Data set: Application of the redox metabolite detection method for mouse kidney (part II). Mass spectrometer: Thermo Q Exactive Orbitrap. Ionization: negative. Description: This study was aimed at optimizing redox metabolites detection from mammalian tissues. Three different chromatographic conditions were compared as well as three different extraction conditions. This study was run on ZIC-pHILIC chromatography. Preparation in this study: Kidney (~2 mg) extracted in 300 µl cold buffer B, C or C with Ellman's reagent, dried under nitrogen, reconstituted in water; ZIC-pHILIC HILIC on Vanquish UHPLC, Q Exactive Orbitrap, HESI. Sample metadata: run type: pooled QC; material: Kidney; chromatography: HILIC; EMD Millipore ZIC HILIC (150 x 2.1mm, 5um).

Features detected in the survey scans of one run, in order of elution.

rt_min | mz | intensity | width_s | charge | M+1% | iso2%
19.11 | 99.045 | 4.4e4 | 61 | - | - | -
19.13 | 194.082 | 3.7e4 | 27 | - | - | -
19.16 | 96.977 | 1.2e5 | 19 | - | - | -
19.21 | 234.945 | 1.4e5 | 33 | - | - | -
19.21 | 255.901 | 4.6e4 | 7 | - | - | -
19.23 | 294.912 | 1.2e5 | 85 | - | - | -
19.23 | 482.825 | 7.3e4 | 16 | - | - | -
19.23 | 426.856 | 4.4e4 | 19 | - | - | -
19.26 | 134.986 | 1.0e5 | 45 | - | - | -
19.26 | 246.930 | 9.8e4 | 75 | - | - | -
19.26 | 154.947 | 6.8e4 | 10 | - | - | -
19.26 | 342.873 | 5.6e4 | 18 | - | - | -
19.26 | 161.009 | 4.9e4 | 78 | - | - | -
19.26 | 323.874 | 4.4e4 | 4 | - | - | -
19.28 | 429.839 | 4.8e4 | 4 | - | - | -
19.28 | 92.022 | 4.4e4 | 15 | - | - | -
19.28 | 322.893 | 3.9e4 | 10 | - | - | -
19.31 | 328.879 | 2.4e5 | 71 | - | - | -
19.31 | 288.887 | 8.3e4 | 21 | - | - | -
19.31 | 535.798 | 4.0e4 | 6 | 1 | 52 | -
19.31 | 185.118 | 3.8e4 | 40 | - | - | -
19.33 | 146.966 | 3.1e5 | 85 | - | - | -
19.33 | 300.917 | 8.9e4 | 27 | - | - | -
19.33 | 355.879 | 8.6e4 | 19 | 2 | 36 | -
19.33 | 343.871 | 5.5e4 | 4 | - | - | -
19.33 | 150.002 | 4.2e4 | 10 | - | - | -
19.35 | 286.922 | 5.4e4 | 37 | - | - | -
19.36 | 448.837 | 6.3e4 | 27 | - | - | -
19.38 | 394.851 | 1.7e5 | 54 | - | - | -
19.38 | 335.883 | 6.7e4 | 4 | - | - | -
19.38 | 340.909 | 5.0e4 | 19 | - | - | -
19.38 | 449.833 | 4.3e4 | 6 | - | - | -
19.41 | 121.029 | 4.2e5 | 112 | 1 | 7 | -
19.41 | 134.986 | 1.0e5 | 9 | - | - | -
19.41 | 318.888 | 7.3e4 | 3 | - | - | -
19.41 | 461.842 | 4.2e4 | 6 | - | - | -
19.41 | 117.056 | 3.9e4 | 19 | - | - | -
19.43 | 434.843 | 1.5e5 | 46 | - | - | -
19.43 | 303.903 | 7.1e4 | 11 | - | - | -
19.43 | 382.866 | 6.6e4 | 25 | - | - | -
19.43 | 406.881 | 6.2e4 | 15 | - | - | -
19.43 | 452.837 | 5.0e4 | 12 | - | - | -
19.43 | 182.010 | 4.7e4 | 39 | - | - | -
19.46 | 384.876 | 8.1e4 | 3 | - | - | -
19.46 | 160.965 | 5.3e4 | 9 | - | - | -
19.48 | 291.895 | 2.5e5 | 34 | - | - | -
19.48 | 388.865 | 1.4e5 | 7 | - | - | -
19.48 | 418.866 | 5.1e4 | 31 | - | - | -
19.48 | 127.040 | 4.0e4 | 10 | - | - | -
19.51 | 115.004 | 5.0e4 | 52 | - | - | -
19.51 | 119.050 | 4.6e4 | 31 | - | - | -
19.51 | 547.809 | 4.2e4 | 6 | - | - | -
19.51 | 343.871 | 4.1e4 | 6 | - | - | -
19.52 | 338.884 | 8.0e4 | 13 | - | - | -
19.52 | 409.867 | 5.6e4 | 10 | - | - | -
19.53 | 441.846 | 9.7e4 | 11 | - | - | -
19.53 | 258.909 | 7.7e4 | 13 | - | - | -
19.53 | 122.025 | 5.0e4 | 75 | - | - | -
19.53 | 389.871 | 4.7e4 | 22 | - | - | -
19.53 | 540.820 | 4.6e4 | 10 | - | - | -
19.53 | 352.865 | 4.1e4 | 10 | - | - | -
19.53 | 224.916 | 3.8e4 | 9 | - | - | -
19.53 | 358.881 | 3.8e4 | 6 | - | - | -
19.55 | 462.849 | 4.5e4 | 6 | - | - | -
19.56 | 200.957 | 1.8e5 | 64 | - | - | -
19.56 | 348.387 | 1.1e5 | 4 | - | - | -
19.56 | 494.828 | 6.2e4 | 3 | - | - | -
19.56 | 405.847 | 5.2e4 | 6 | - | - | -
19.56 | 588.792 | 4.5e4 | 4 | - | - | -
19.56 | 127.076 | 4.5e4 | 16 | - | - | -
19.56 | 555.813 | 4.3e4 | 2 | - | - | -
19.56 | 485.823 | 4.1e4 | 4 | - | - | -
19.56 | 88.040 | 3.8e4 | 25 | - | - | -
19.58 | 438.865 | 9.2e4 | 36 | - | - | -
19.58 | 169.087 | 6.8e4 | 7 | - | - | -
19.58 | 352.894 | 5.4e4 | 60 | - | - | -
19.58 | 715.756 | 5.2e4 | 7 | - | - | -
19.58 | 558.801 | 5.1e4 | 6 | - | - | -
19.58 | 530.816 | 4.5e4 | 16 | - | - | -
19.58 | 322.893 | 3.7e4 | 4 | - | - | -
19.60 | 391.867 | 9.4e4 | 21 | - | - | -
19.60 | 371.871 | 9.3e4 | 12 | - | - | -
19.60 | 109.041 | 6.0e4 | 6 | - | - | -
19.60 | 402.873 | 5.9e4 | 18 | - | - | -
19.60 | 106.041 | 5.1e4 | 6 | - | - | -
19.60 | 96.985 | 5.1e4 | 18 | - | - | -
19.60 | 403.875 | 4.4e4 | 10 | - | - | -
19.63 | 397.860 | 2.0e5 | 27 | - | - | -
19.63 | 246.942 | 6.7e4 | 18 | - | - | -
19.63 | 477.835 | 6.1e4 | 8 | - | - | -
19.63 | 119.050 | 5.0e4 | 9 | - | - | -
19.63 | 230.936 | 4.7e4 | 18 | - | - | -
19.63 | 461.841 | 4.2e4 | 6 | - | - | -
19.63 | 399.871 | 4.1e4 | 6 | - | - | -
19.63 | 124.040 | 3.9e4 | 7 | - | - | -
19.63 | 160.965 | 3.8e4 | 30 | - | - | -
19.63 | 330.897 | 3.8e4 | 7 | - | - | -
19.65 | 500.815 | 1.1e5 | 33 | - | - | -
19.65 | 576.803 | 1.0e5 | 18 | - | - | -
19.65 | 771.748 | 7.3e4 | 19 | - | - | -
